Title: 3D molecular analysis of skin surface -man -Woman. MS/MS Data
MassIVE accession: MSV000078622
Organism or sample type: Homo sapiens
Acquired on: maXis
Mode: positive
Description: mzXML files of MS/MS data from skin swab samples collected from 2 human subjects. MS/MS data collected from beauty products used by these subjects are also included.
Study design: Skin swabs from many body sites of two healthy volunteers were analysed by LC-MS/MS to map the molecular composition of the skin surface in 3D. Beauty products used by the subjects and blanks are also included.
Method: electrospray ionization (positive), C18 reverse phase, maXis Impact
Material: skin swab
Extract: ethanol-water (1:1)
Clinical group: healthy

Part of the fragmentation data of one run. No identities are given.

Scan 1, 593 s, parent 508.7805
151.963 59
158.957 54
270.982 54
281.940 57
305.972 51
442.886 49
506.390 62
506.804 69
507.238 100
508.784 77

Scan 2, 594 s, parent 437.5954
129.991 65
220.061 67
304.130 89
320.879 100
367.128 87
367.963 71
373.048 95
434.764 71
435.208 73
435.277 82

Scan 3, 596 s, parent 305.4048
133.061 52
148.112 67
239.949 29
259.035 11
303.041 37
303.106 100

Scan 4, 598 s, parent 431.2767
105.912 8
158.964 31
222.744 8
226.951 100
226.984 7
227.964 8
294.939 8
320.930 8
362.930 18
429.319 12

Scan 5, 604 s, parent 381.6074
100.094 64
156.979 73
176.066 100
242.845 64
264.934 82
379.326 60

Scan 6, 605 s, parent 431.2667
105.003 7
131.999 8
137.948 9
158.966 23
226.951 100
227.956 15
228.968 7
263.102 7
428.181 8
428.235 11

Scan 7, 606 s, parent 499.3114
90.975 11
158.963 31
226.198 9
226.951 100
230.929 8
362.890 10
362.926 9
456.386 10
464.844 14
497.390 20

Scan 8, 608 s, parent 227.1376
90.978 27
111.017 27
126.967 34
127.054 26
143.053 38
143.963 56
145.956 35
158.963 100
185.107 30
198.114 36
